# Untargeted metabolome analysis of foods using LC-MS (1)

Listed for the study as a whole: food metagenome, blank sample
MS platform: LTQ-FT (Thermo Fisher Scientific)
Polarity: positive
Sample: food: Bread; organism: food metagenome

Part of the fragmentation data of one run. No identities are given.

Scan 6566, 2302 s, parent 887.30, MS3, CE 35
mz,intensity
839.694,999
800.561,937
643.471,929
805.248,726
810.445,719
875.131,714
872.344,700
843.170,659
654.893,605
804.481,534
587.955,438
431.331,378
833.529,348
681.668,340
614.380,336
723.466,332
596.577,330
477.120,330
706.650,320
855.512,313
739.120,309
666.405,300
717.617,288
267.883,276
698.909,262
764.084,250
755.113,217
558.280,193

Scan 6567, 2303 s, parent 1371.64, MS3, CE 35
mz,intensity
1349.401,999
1338.254,210
1348.529,184
1357.031,173
1341.277,161
1323.756,155
1357.789,129
1326.141,125
1329.012,124
1285.357,107
1340.502,90
1339.246,82
1354.359,69
1176.547,63
1324.757,62
1303.468,57
1318.792,54
1331.125,54
1290.556,53
1234.834,53
1322.859,52
1343.878,51
1082.104,49
1254.296,49
1287.706,48
1309.584,47
1237.092,46
1332.071,46

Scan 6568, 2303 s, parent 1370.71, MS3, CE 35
mz,intensity
1348.481,999
1356.902,371
1322.549,174
1311.420,155
1323.600,153
1327.957,148
1324.618,148
1300.607,146
1282.117,138
833.669,125
1284.853,116
816.959,113
1349.200,112
1268.291,109
1226.288,106
966.516,100
1255.258,85
921.383,85
1309.069,75
1276.464,70
1339.880,70
1333.431,49
1105.225,44
1353.175,42
413.263,42
1256.104,38
1305.103,34
650.617,32

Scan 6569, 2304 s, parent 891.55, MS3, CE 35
mz,intensity
879.753,999
820.022,416
852.427,290
810.630,270
857.786,229
853.678,186
876.374,164
854.460,148
873.589,147
749.505,144
842.960,144
865.643,131
838.570,111
814.667,103
777.365,102
856.758,98
833.668,95
842.059,92
794.873,85
841.175,82
864.847,80
836.873,77
748.648,77
829.486,77
870.888,74
786.821,69
874.559,69
849.210,65

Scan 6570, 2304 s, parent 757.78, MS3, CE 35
mz,intensity
746.190,999
718.683,678
720.371,336
743.238,336
724.849,214
748.349,213
521.371,199
686.189,195
723.331,189
684.483,149
742.312,129
598.677,85
680.657,75
707.552,63
719.651,51
483.560,24

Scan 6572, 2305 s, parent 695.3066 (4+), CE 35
mz,intensity
879.209,999
817.124,959
659.657,401
778.831,333
883.915,223
655.408,181
898.063,161
1943.382,149
684.261,130
1934.619,109
883.217,103
878.575,92
1970.581,63
873.158,60
877.561,49
1936.243,49
1976.379,48
811.355,46
813.025,42
679.880,38
773.095,38
898.904,29
686.683,29
873.870,28
835.492,28
816.481,25
662.749,25
654.009,24

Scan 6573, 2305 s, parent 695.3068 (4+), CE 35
mz,intensity
817.250,999
879.348,863
659.688,434
778.916,279
883.777,257
655.535,176
684.389,154
897.998,146
873.294,73
883.081,69
878.505,67
898.705,59
662.930,54
813.020,50
772.924,47
1997.715,45
889.491,41
1944.213,40
811.168,39
658.409,39
686.703,37
816.557,37
682.639,36
736.871,35
1954.643,34
1995.444,28
1945.166,26
811.900,24

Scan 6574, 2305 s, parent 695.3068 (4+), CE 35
mz,intensity
879.059,999
817.026,914
659.581,370
778.805,346
883.444,302
898.057,202
1997.350,166
1987.351,153
655.345,146
684.154,97
1989.091,86
873.049,70
812.947,69
1968.664,65
877.501,59
811.160,56
662.731,51
773.191,46
859.484,44
807.504,37
1924.640,37
1961.840,36
686.724,34
651.185,31
446.318,30
1998.556,29
1985.755,27
1981.551,24

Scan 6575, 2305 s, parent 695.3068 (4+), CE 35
mz,intensity
817.112,999
879.581,831
659.727,608
878.863,439
883.809,358
817.954,302
898.217,275
778.602,264
779.465,176
655.287,155
1983.567,153
1978.628,116
684.174,113
873.372,109
1993.741,95
811.390,94
882.993,88
656.016,79
684.806,74
1926.844,54
884.598,52
1904.062,50
662.734,48
813.119,47
899.176,46
1941.940,42
1990.773,42
1917.553,42

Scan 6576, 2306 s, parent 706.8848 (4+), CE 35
mz,intensity
863.685,999
665.781,911
887.398,776
751.051,400
821.087,344
648.066,294
1994.249,99
686.892,89
692.068,84
696.192,77
615.920,76
575.299,67
1963.346,67
1952.460,65
811.943,61
650.514,60
654.712,60
693.958,58
850.829,57
668.831,57
879.020,55
888.090,51
825.821,50
685.863,50
672.568,47
845.466,45
1972.239,45
697.221,42

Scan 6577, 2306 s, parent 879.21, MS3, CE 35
mz,intensity
867.306,999
778.649,638
829.674,414
835.303,395
773.482,323
863.790,305
779.320,198
861.347,181
736.516,164
816.921,128
766.852,115
847.005,114
858.715,107
841.670,105
868.430,102
818.032,99
805.494,99
857.381,97
809.363,87
859.468,77
715.266,77
824.005,72
852.436,72
864.584,70
823.241,68
735.017,67
840.813,64
622.377,53

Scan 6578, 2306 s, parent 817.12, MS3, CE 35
mz,intensity
778.669,999
773.102,591
805.289,402
773.726,284
779.499,203
736.552,157
735.593,143
759.762,131
802.083,123
796.373,117
767.092,114
737.260,110
768.063,80
731.533,76
790.388,71
801.226,58
709.050,56
683.748,55
750.560,53
698.827,53
741.088,52
730.796,51
758.606,47
769.186,45
745.227,38
704.421,37
808.042,35
797.061,34

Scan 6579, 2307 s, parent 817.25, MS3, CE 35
mz,intensity
778.631,999
736.512,679
773.045,641
805.194,492
773.883,448
779.298,310
737.375,186
796.266,185
730.538,180
767.618,162
692.994,153
735.221,149
761.342,121
741.651,101
703.352,81
699.271,78
801.872,78
764.530,72
755.134,68
762.263,65
788.052,65
782.451,63
760.238,62
721.099,59
780.037,53
708.998,51
798.813,49
791.064,43

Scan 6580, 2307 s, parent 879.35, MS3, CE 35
mz,intensity
778.642,999
835.699,486
868.039,478
829.742,401
841.146,324
864.246,284
867.274,264
797.623,240
736.604,175
853.659,173
779.557,159
824.303,124
858.298,118
792.190,115
773.207,104
861.769,102
811.237,78
860.790,77
764.955,74
772.482,71
741.350,69
844.356,67
794.253,64
767.279,63
869.305,59
826.570,57
737.609,55
814.782,53

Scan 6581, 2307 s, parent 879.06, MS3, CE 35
mz,intensity
778.778,999
835.355,432
867.210,312
829.515,270
772.755,250
736.732,104
823.893,103
734.931,84
831.465,74
858.804,73
864.281,69
343.141,59
797.029,55
817.403,48
694.167,45
731.276,42
861.071,40
801.847,39
852.236,38
764.985,35
766.303,35
791.958,35
745.852,33
813.520,32
868.853,27
855.434,27
737.509,26
867.862,26

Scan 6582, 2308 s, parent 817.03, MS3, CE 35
mz,intensity
778.649,999
773.176,488
736.692,444
805.319,240
767.149,153
735.138,115
730.812,90
759.784,83
761.588,69
801.803,65
767.967,62
779.825,61
774.085,42
343.236,39
739.037,38
799.204,37
802.457,37
673.750,34
676.074,33
716.474,32
764.610,32
774.808,31
744.412,31
725.237,30
729.255,27
721.785,24
708.328,23
751.015,22

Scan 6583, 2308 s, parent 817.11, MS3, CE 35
mz,intensity
778.858,999
773.144,578
736.727,321
805.435,297
802.611,145
735.000,135
773.918,121
767.516,119
760.052,110
730.919,106
735.883,100
693.595,94
704.693,76
806.286,75
761.942,65
788.330,64
769.521,60
793.364,60
756.385,58
739.320,47
731.552,44
781.906,43
720.855,42
741.069,39
738.407,37
715.084,37
799.757,32
343.253,30

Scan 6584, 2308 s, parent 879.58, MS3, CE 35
mz,intensity
778.849,999
867.491,630
829.862,386
773.020,311
841.714,264
841.012,260
835.557,230
736.827,216
858.741,209
853.455,194
836.243,180
779.709,151
735.900,150
840.383,138
858.097,128
852.504,128
863.690,123
816.967,116
869.930,114
868.248,106
815.028,96
864.321,93
788.466,83
758.365,76
820.294,69
836.947,62
824.372,60
826.252,58

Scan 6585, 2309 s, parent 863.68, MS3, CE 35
mz,intensity
804.947,999
826.077,650
484.020,591
788.446,591
706.452,405
830.923,401
839.658,378
728.546,331
824.886,303
226.156,293
841.439,245
836.437,206
524.455,205
820.322,170
603.783,159
817.484,159
735.732,138
658.423,116
821.850,111
718.815,107
745.564,103
718.060,102
740.787,88
651.489,88
768.366,85
682.630,78
720.546,60
595.404,53

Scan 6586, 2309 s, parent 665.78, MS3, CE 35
mz,intensity
647.899,999
643.484,220
622.027,168
624.688,112
308.680,95
641.824,85
371.176,80
608.344,77
623.257,66
640.827,59
522.346,58
483.579,40
341.062,38
585.200,27
651.565,21
392.495,20

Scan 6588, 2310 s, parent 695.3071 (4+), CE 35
mz,intensity
817.184,999
878.994,610
879.614,362
778.838,348
659.671,347
655.388,194
883.781,193
684.427,137
883.130,113
897.975,111
1996.033,109
813.142,92
1958.003,85
877.745,63
835.577,61
873.186,51
898.623,51
873.907,47
1936.334,45
663.031,44
859.372,44
773.164,38
651.054,37
1911.263,31
1949.731,29
660.365,29
1978.256,28
810.966,27

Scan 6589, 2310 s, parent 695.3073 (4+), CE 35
mz,intensity
878.990,999
816.947,909
659.918,729
879.709,712
817.644,638
778.858,508
883.949,276
883.293,237
684.388,199
898.066,199
655.611,140
898.743,128
1927.334,110
873.128,103
813.068,87
811.440,79
654.974,63
877.568,58
659.227,57
682.347,55
663.263,54
1981.016,52
873.872,51
1995.666,47
835.170,45
680.221,42
446.291,41
1973.768,41

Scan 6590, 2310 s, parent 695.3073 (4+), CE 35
mz,intensity
879.084,999
817.014,993
1961.693,669
778.733,401
659.672,317
883.490,305
898.099,213
655.342,146
684.266,125
662.772,67
1986.460,67
872.890,65
1896.159,61
873.662,57
811.078,55
772.955,52
812.897,47
835.496,42
877.522,40
1053.776,36
1983.337,34
1969.495,34
1991.838,33
682.390,31
673.554,29
859.522,28
759.734,27
1994.975,27

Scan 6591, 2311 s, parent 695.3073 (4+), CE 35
mz,intensity
817.191,999
878.984,637
879.739,496
778.803,326
659.878,300
884.054,195
898.190,186
655.333,145
1954.282,144
684.297,125
1970.219,99
883.214,99
873.259,73
659.086,70
779.574,66
811.193,63
899.035,61
1945.523,56
663.260,53
1999.924,51
877.610,48
1990.431,47
1995.888,44
812.589,44
655.958,41
818.447,38
1967.395,37
1976.651,35

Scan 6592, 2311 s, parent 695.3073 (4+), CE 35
mz,intensity
879.596,999
817.024,575
817.717,472
659.791,416
883.559,269
778.654,228
878.816,218
779.418,210
898.177,132
684.473,120
655.380,110
884.287,97
813.207,74
873.232,70
1958.263,68
898.953,63
1968.418,62
656.003,62
1964.325,53
877.717,50
663.044,45
818.698,40
658.744,37
773.313,35
1976.785,34
859.593,32
835.469,32
680.357,31

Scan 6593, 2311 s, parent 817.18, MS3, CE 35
mz,intensity
779.107,999
773.433,834
736.623,480
778.475,436
735.177,357
767.440,345
731.526,251
805.091,224
801.832,195
796.293,192
730.669,143
772.478,135
779.937,118
761.528,108
687.666,105
782.723,96
691.261,95
806.644,87
741.085,85
799.407,77
693.119,72
725.700,68
737.510,62
788.156,60
806.002,59
769.377,59
755.696,59
760.047,55

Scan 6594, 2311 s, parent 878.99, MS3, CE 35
mz,intensity
778.747,999
835.383,596
867.355,524
858.568,257
829.635,252
772.744,251
861.643,159
817.097,89
868.179,85
783.237,82
863.608,80
853.106,71
864.308,70
836.513,56
704.260,55
831.829,54
811.889,46
841.419,45
343.367,44
862.604,44
842.044,43
773.654,43
767.864,42
823.656,42
814.657,41
459.266,41
810.832,39
800.410,37

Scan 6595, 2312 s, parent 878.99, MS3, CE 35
mz,intensity
778.754,999
867.329,243
863.900,234
835.581,230
867.951,168
772.853,166
830.192,146
841.308,136
829.218,133
736.724,124
852.256,116
791.849,109
730.326,102
734.936,92
820.511,90
858.388,89
823.681,85
693.164,75
805.914,61
836.489,60
809.502,59
861.838,59
854.731,58
782.853,58
754.749,49
815.690,48
605.750,46
853.630,46

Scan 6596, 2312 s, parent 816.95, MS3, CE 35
mz,intensity
778.878,999
773.479,372
737.063,253
736.279,211
767.318,209
802.073,126
734.974,112
805.053,107
796.963,69
744.109,64
692.900,62
759.837,61
763.873,47
768.088,45
714.318,42
730.059,39
725.377,33
622.268,33
774.538,30
796.285,28
800.245,28
326.310,27
623.051,27
699.183,27
769.173,25
731.113,25
703.640,23
798.517,22

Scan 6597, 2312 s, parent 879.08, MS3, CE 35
mz,intensity
778.570,999
835.469,426
867.211,375
864.042,299
773.154,135
824.029,130
829.650,129
852.889,90
730.957,83
831.561,76
841.443,69
767.107,65
819.524,63
735.183,50
759.755,50
736.431,46
744.806,46
797.278,41
839.566,34
791.784,33
343.320,30
797.890,29
741.110,28
809.587,26
685.456,26
753.416,25
764.088,23
869.295,23

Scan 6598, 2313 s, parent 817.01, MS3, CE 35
mz,intensity
778.576,999
773.142,468
736.580,467
801.778,342
773.977,282
805.075,251
759.713,220
767.558,165
734.759,158
730.964,139
693.301,123
799.091,98
784.250,93
779.549,90
705.262,75
796.071,65
769.551,61
790.166,57
755.663,56
687.445,53
343.380,49
781.204,46
715.836,46
777.372,46
799.797,46
771.337,44
788.604,43
717.596,38

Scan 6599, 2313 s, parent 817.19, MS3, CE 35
mz,intensity
778.893,999
773.225,371
805.089,218
736.551,209
735.371,155
772.594,96
773.852,95
726.321,95
699.180,86
730.651,85
760.040,72
767.163,70
737.244,68
714.838,67
779.785,56
796.536,56
774.491,55
802.228,55
764.482,53
782.837,53
791.318,49
806.050,49
808.235,49
731.562,48
770.579,47
759.019,43
741.338,33
767.776,33

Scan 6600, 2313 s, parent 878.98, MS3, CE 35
mz,intensity
778.736,999
867.492,793
736.678,564
835.153,337
841.819,328
858.068,253
858.743,214
829.633,213
773.065,212
863.793,158
869.642,153
797.035,153
864.516,114
759.159,111
861.432,108
835.961,95
428.283,93
825.891,87
849.563,79
734.996,72
755.518,72
820.400,70
730.729,67
826.744,58
862.126,56
745.068,52
801.580,48
780.449,43

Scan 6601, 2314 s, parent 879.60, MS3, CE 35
mz,intensity
779.128,999
829.604,490
858.849,410
868.058,405
736.628,399
778.360,395
835.169,358
773.080,319
816.332,292
853.423,259
866.638,259
831.073,226
842.240,222
862.379,171
826.633,164
817.285,161
852.492,149
863.955,147
832.676,143
857.842,141
846.629,140
731.535,135
870.759,127
860.179,123
797.440,121
744.351,114
728.681,113
824.323,106

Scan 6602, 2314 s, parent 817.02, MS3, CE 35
mz,intensity
778.768,999
767.736,337
736.648,320
805.811,315
773.774,306
772.702,164
805.102,148
692.981,129
731.182,114
807.704,106
760.108,92
686.620,75
782.140,69
779.534,66
796.274,64
343.276,62
762.203,60
737.349,59
753.559,54
770.164,52
708.892,51
704.635,45
758.444,43
678.792,42
796.926,42
800.357,38
649.579,35
726.055,33

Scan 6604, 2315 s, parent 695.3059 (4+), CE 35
mz,intensity
879.246,999
817.220,896
778.843,511
659.706,406
655.391,179
883.274,175
898.064,168
1979.036,165
684.244,152
883.943,125
898.669,90
811.159,77
873.361,75
1979.835,68
772.948,64
816.559,59
1826.824,57
1999.727,42
686.863,42
877.996,38
812.878,37
680.525,36
1926.914,34
835.195,34
682.546,33
836.003,33
662.920,31
1925.244,30

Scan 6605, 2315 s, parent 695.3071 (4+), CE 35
mz,intensity
817.223,999
879.288,999
659.769,364
778.997,344
655.449,143
898.162,132
884.024,129
1994.417,117
883.255,107
1923.784,95
684.162,95
873.446,83
898.883,57
1992.323,53
811.452,46
813.054,43
1986.610,42
684.974,41
663.071,40
1990.464,39
877.205,36
878.221,36
682.683,34
660.857,34
805.637,28
778.263,28
1841.149,26
813.713,25

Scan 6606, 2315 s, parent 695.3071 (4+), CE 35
mz,intensity
879.095,999
817.068,779
659.641,450
883.546,301
778.690,282
684.208,176
898.014,162
655.380,142
873.203,99
1932.058,97
1934.021,93
1970.924,81
1996.638,79
1958.273,79
812.933,68
811.134,68
859.368,57
1940.033,48
662.614,44
658.495,44
877.788,43
759.474,38
772.899,36
773.572,35
878.455,35
836.073,34
682.717,31
839.867,31

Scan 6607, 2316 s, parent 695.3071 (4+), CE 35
mz,intensity
817.331,999
879.179,851
659.848,483
778.839,269
1956.599,243
879.978,232
898.190,188
883.377,160
684.425,141
884.210,130
779.541,124
1922.762,117
655.820,98
1995.980,87
655.143,69
811.106,57
873.127,53
813.091,48
811.923,36
1997.910,36
874.231,34
836.093,33
662.343,32
680.234,31
658.520,29
877.313,28
1984.536,27
663.233,27

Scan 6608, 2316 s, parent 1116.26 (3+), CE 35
mz,intensity
1253.648,999
1963.942,957
1997.718,771
1964.991,628
840.513,541
1017.693,485
1408.317,485
963.061,327
1398.224,252
1164.986,248
1421.575,226
1906.189,223
1982.758,215
1980.543,199
551.515,195
899.056,154
1971.282,142
1067.372,136
1536.291,132
1356.836,115
1995.906,110
1489.626,100
1472.337,99
1983.385,98
1358.817,98
1549.792,82
1140.214,80
1245.156,80

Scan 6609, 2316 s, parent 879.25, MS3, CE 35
mz,intensity
778.736,999
835.567,534
829.571,441
867.294,420
736.861,330
773.576,242
772.684,217
831.727,175
830.527,156
841.583,149
343.303,133
734.994,105
864.329,102
858.332,92
862.177,85
802.753,73
809.997,67
863.652,58
741.001,57
779.767,56
692.980,54
861.141,54
754.717,53
791.839,50
824.532,50
868.069,50
838.231,47
814.127,46

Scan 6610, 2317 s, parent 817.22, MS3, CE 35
mz,intensity
778.665,999
773.136,602
736.683,409
805.419,337
773.825,224
767.300,153
806.425,98
769.583,95
796.672,85
757.162,81
758.785,70
802.185,69
731.034,62
752.689,59
703.488,54
716.418,50
801.364,46
708.668,39
799.970,39
633.555,39
737.452,38
342.936,38
807.430,37
763.839,36
735.113,33
760.604,31
747.989,29
781.040,25

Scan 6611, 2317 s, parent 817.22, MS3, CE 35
mz,intensity
778.670,999
773.269,515
767.571,512
736.742,504
805.795,398
779.401,385
801.878,277
730.811,192
735.368,171
774.205,141
772.614,140
804.994,132
734.725,127
802.615,111
740.887,80
799.304,75
753.393,74
343.362,65
808.181,64
697.200,57
748.581,56
797.319,52
790.479,45
738.047,43
807.506,42
787.808,41
763.812,35
600.607,34

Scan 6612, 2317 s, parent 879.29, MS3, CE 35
mz,intensity
778.617,999
864.246,473
835.381,450
836.015,291
736.903,287
867.957,224
867.160,216
829.565,173
797.641,151
772.467,138
823.649,124
860.869,115
697.552,107
811.790,106
746.723,100
827.831,94
859.066,86
841.650,85
734.952,82
862.717,72
865.242,64
735.586,55
745.266,53
731.211,50
852.833,50
805.764,48
752.677,48
773.461,47

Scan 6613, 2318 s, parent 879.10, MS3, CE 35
mz,intensity
778.698,999
867.290,700
835.631,390
736.832,262
864.056,243
829.593,234
772.766,185
859.007,136
759.703,129
868.076,120
820.178,91
841.583,79
791.272,66
843.532,64
735.268,63
730.814,63
734.566,60
868.913,56
777.024,55
768.494,53
836.584,53
830.404,53
842.452,51
815.145,51
715.058,50
774.772,50
741.130,49
802.109,48

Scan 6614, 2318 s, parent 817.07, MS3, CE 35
mz,intensity
778.835,999
736.632,599
773.046,400
805.300,282
801.802,239
759.576,208
767.433,169
796.311,155
773.887,123
752.188,123
799.104,119
731.097,119
692.829,91
783.711,81
808.011,78
769.650,60
716.432,60
724.831,58
780.199,51
734.940,49
800.751,45
699.416,44
757.878,43
344.489,43
768.045,41
353.510,37
733.175,36
343.024,29

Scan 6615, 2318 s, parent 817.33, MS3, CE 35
mz,intensity
778.799,999
736.611,608
805.420,439
773.745,364
772.891,310
767.812,242
779.524,231
801.988,201
760.302,136
763.838,129
806.327,121
737.233,108
807.729,107
729.415,100
808.331,99
708.862,86
758.975,85
768.969,84
682.542,73
782.141,58
796.593,50
790.791,45
593.597,45
731.092,38
764.947,37
340.081,35
774.397,29
563.804,29

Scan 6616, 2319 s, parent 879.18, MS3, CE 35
mz,intensity
778.794,999
835.502,368
867.611,292
841.247,223
779.536,215
864.829,151
855.344,130
863.930,129
773.365,123
820.307,115
745.316,115
831.021,112
829.185,107
736.622,89
823.886,74
759.177,70
693.677,66
858.878,65
868.694,63
830.122,62
772.422,61
813.875,50
782.079,49
815.825,48
764.204,40
807.319,37
765.936,35
795.839,33

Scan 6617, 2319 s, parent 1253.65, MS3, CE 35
mz,intensity
1236.596,999
1196.508,789
1231.692,717
1101.594,618
985.193,495
918.773,480
1204.389,479
1227.529,462
908.306,448
1141.696,442
1076.617,430
1237.216,378
1117.003,333
1132.436,333
1083.925,328
622.578,263
1148.929,252
745.424,232
452.368,212
1002.538,193
837.639,187
1070.157,186
1075.652,181
587.302,180
709.702,173
871.809,142
441.662,138
936.423,125

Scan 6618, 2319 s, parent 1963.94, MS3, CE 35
mz,intensity
1930.379,999
1840.142,238
1943.120,223
1929.384,221
1949.330,216
1934.960,160
1867.281,91
1960.109,72
1937.736,66
1945.348,66
1942.282,66
1944.709,62
1884.972,61
1907.530,60
1961.329,60
1673.018,51
1917.885,49
1927.853,36
1900.942,35
1952.918,29
1948.684,22

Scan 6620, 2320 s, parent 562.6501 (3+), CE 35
mz,intensity
629.836,999
428.307,898
620.880,445
580.359,358
655.545,347
527.437,341
630.499,295
463.273,265
516.380,262
960.637,252
726.563,230
545.212,228
445.282,226
507.279,172
480.834,136
581.058,132
389.235,114
621.508,112
615.921,111
573.458,101
847.570,99
537.754,95
429.409,87
502.420,84
551.460,82
467.097,78
517.027,78
571.462,78
